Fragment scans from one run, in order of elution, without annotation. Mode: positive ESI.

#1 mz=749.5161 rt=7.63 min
123.0407 = 3%
205.0856 = 2%
251.0922 = 9%
269.1013 = 3%
329.1559 = 2%
575.3524 = 2%
687.4847 = 3%
693.4546 = 3%
747.5015 = 43%
749.5172 = 100%

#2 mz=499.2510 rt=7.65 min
123.0415 = 100%
137.0572 = 36%
181.0827 = 59%
193.0827 = 42%
195.1000 = 39%
209.0768 = 36%
223.0969 = 35%
251.1256 = 40%
255.1206 = 71%
295.1505 = 54%

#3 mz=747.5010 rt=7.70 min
123.0417 = 11%
251.0921 = 19%
255.1202 = 7%
269.1032 = 23%
387.1968 = 8%
687.4831 = 18%
688.4852 = 7%
744.5401 = 24%
745.5399 = 13%
747.5024 = 100%

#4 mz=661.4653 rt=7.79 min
123.0414 = 6%
207.0645 = 7%
225.0762 = 34%
489.3176 = 12%
549.3404 = 7%
601.4438 = 15%
602.4479 = 8%
658.5017 = 15%
659.5068 = 10%
661.4649 = 100%

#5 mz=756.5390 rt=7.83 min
123.0418 = 9%
137.0589 = 6%
209.0795 = 9%
255.1177 = 7%
320.1477 = 17%
397.1838 = 6%
584.3916 = 7%
644.4135 = 6%
696.5183 = 9%
756.5380 = 100%

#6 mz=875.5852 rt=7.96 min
123.0432 = 5%
137.0570 = 3%
181.0825 = 3%
209.0805 = 2%
253.1055 = 3%
255.1190 = 3%
267.1206 = 3%
329.1528 = 2%
873.5701 = 12%
875.5854 = 100%

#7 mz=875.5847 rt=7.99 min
137.0584 = 5%
181.0829 = 4%
195.0975 = 3%
209.0785 = 3%
211.0954 = 3%
309.1690 = 3%
311.1478 = 2%
443.2270 = 2%
873.5659 = 4%
875.5858 = 100%

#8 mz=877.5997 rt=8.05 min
123.0411 = 5%
181.0843 = 5%
195.1011 = 2%
209.0780 = 2%
237.1106 = 2%
255.1194 = 3%
499.2520 = 3%
821.5380 = 2%
875.5842 = 33%
877.5987 = 100%

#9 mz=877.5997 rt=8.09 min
123.0413 = 4%
137.0575 = 4%
181.0861 = 3%
197.0797 = 3%
255.1211 = 3%
403.1905 = 3%
459.2191 = 3%
461.2292 = 3%
875.5869 = 27%
877.5997 = 100%

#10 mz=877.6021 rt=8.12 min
123.0412 = 8%
181.0859 = 5%
195.0994 = 6%
197.0781 = 9%
255.1212 = 8%
323.1161 = 9%
385.1882 = 5%
471.2156 = 5%
875.5825 = 41%
877.6006 = 100%

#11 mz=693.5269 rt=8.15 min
123.0405 = 12%
179.1064 = 5%
195.1004 = 5%
197.0781 = 6%
237.1119 = 8%
255.1230 = 5%
329.1580 = 7%
385.1829 = 5%
411.2749 = 6%
693.5272 = 100%

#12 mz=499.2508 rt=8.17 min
123.0417 = 100%
137.0585 = 45%
179.1055 = 33%
181.0841 = 65%
193.0816 = 48%
195.1005 = 45%
237.1091 = 57%
253.1033 = 53%
255.1192 = 68%
497.2603 = 36%

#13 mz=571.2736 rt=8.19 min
122.0960 = 58%
123.0419 = 100%
137.0572 = 48%
181.0832 = 89%
195.0992 = 55%
209.0801 = 61%
237.1096 = 64%
251.1273 = 47%
255.1204 = 60%
295.1494 = 46%

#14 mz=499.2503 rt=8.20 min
123.0414 = 100%
137.0574 = 65%
179.1038 = 35%
181.0833 = 85%
195.1007 = 31%
197.0783 = 28%
209.0786 = 27%
237.1109 = 30%
255.1195 = 51%
499.2487 = 28%

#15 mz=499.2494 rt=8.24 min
123.0411 = 80%
179.1053 = 76%
181.0840 = 100%
193.0848 = 53%
195.0999 = 84%
197.0770 = 56%
223.0940 = 57%
237.1105 = 93%
255.1208 = 86%
295.1506 = 75%

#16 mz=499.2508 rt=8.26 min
122.0961 = 37%
123.0416 = 90%
137.0567 = 47%
181.0836 = 100%
183.0624 = 35%
209.0792 = 36%
237.1113 = 62%
255.1174 = 39%
267.1172 = 34%
295.1499 = 45%

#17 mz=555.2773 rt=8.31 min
122.0964 = 74%
123.0430 = 100%
181.0835 = 79%
193.0830 = 50%
195.0999 = 44%
197.0795 = 37%
209.0777 = 49%
237.1089 = 50%
295.1528 = 52%
311.1496 = 37%

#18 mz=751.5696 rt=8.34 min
123.0413 = 5%
193.0831 = 4%
195.1019 = 4%
197.0790 = 4%
223.0951 = 4%
237.1095 = 4%
255.1209 = 4%
267.1241 = 4%
369.1949 = 4%
751.5688 = 100%

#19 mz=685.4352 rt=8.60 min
685.4345 = 100%

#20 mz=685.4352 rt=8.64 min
685.4352 = 100%

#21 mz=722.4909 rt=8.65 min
495.2660 = 12%
496.2706 = 4%
551.3287 = 13%
552.3336 = 5%
607.3897 = 12%
663.4519 = 7%
664.4553 = 4%
685.4349 = 100%
686.4391 = 22%

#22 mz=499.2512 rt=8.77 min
121.0615 = 38%
123.0412 = 100%
179.0665 = 37%
181.0837 = 73%
193.0860 = 45%
195.1020 = 39%
209.0791 = 50%
223.0952 = 62%
237.1091 = 58%
255.1212 = 63%

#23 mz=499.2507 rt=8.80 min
123.0407 = 100%
137.0576 = 89%
181.0845 = 76%
195.0986 = 60%
209.0777 = 76%
223.0942 = 64%
237.1098 = 60%
255.1212 = 94%
295.1508 = 62%
497.2672 = 66%

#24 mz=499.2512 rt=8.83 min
122.0965 = 33%
123.0414 = 100%
181.0834 = 56%
183.0646 = 35%
209.0789 = 43%
221.1145 = 33%
223.0976 = 41%
237.1084 = 70%
255.1217 = 76%
295.1532 = 63%

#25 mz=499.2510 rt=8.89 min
123.0424 = 100%
137.0572 = 56%
177.0890 = 44%
181.0845 = 87%
183.0602 = 47%
195.0994 = 65%
209.0783 = 55%
223.0945 = 64%
237.1078 = 44%
255.1227 = 64%

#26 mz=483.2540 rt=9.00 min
121.0637 = 39%
122.0964 = 51%
123.0415 = 100%
181.0842 = 85%
195.1001 = 49%
209.0780 = 62%
223.0935 = 48%
237.1085 = 48%
295.1532 = 41%
483.2559 = 35%

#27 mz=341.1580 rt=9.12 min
121.0628 = 24%
123.0433 = 38%
181.0858 = 21%
183.0634 = 44%
193.0851 = 10%
209.0795 = 100%
255.1226 = 22%
339.1414 = 11%
339.1799 = 9%
341.1574 = 21%

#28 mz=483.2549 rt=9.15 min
123.0414 = 99%
137.0574 = 53%
181.0842 = 75%
195.0988 = 64%
209.0801 = 55%
223.0939 = 57%
237.1104 = 100%
251.1271 = 56%
295.1497 = 77%
351.1780 = 50%

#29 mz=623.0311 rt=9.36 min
331.9548 = 12%
393.9690 = 24%
413.9778 = 17%
415.9708 = 13%
455.9882 = 16%
475.9919 = 19%
477.9886 = 37%
540.0063 = 96%
558.0167 = 25%
623.0323 = 100%

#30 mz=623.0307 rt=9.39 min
393.9697 = 13%
413.9773 = 13%
415.9739 = 12%
455.9891 = 16%
475.9953 = 17%
477.9908 = 28%
540.0078 = 82%
541.0110 = 10%
558.0156 = 27%
623.0324 = 100%

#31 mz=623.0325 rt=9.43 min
331.9525 = 9%
393.9705 = 16%
413.9753 = 11%
415.9746 = 10%
455.9844 = 13%
475.9947 = 14%
477.9895 = 21%
540.0061 = 74%
558.0181 = 26%
623.0317 = 100%

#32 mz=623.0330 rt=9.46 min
331.9550 = 9%
393.9722 = 17%
413.9781 = 11%
455.9879 = 15%
475.9950 = 14%
477.9890 = 27%
540.0065 = 76%
541.0105 = 12%
558.0162 = 21%
623.0326 = 100%

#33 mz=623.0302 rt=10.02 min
393.9700 = 16%
413.9782 = 9%
415.9711 = 10%
455.9882 = 15%
475.9912 = 16%
477.9890 = 25%
540.0047 = 70%
541.0049 = 8%
558.0160 = 26%
623.0314 = 100%

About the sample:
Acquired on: impact HD
Study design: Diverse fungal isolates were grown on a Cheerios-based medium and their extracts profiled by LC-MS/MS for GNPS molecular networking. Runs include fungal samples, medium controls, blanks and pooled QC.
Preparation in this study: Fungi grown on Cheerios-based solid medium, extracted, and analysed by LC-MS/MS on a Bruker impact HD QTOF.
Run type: medium control
Material: fungal culture extract
Medium: Cheerios-based medium
Dataset: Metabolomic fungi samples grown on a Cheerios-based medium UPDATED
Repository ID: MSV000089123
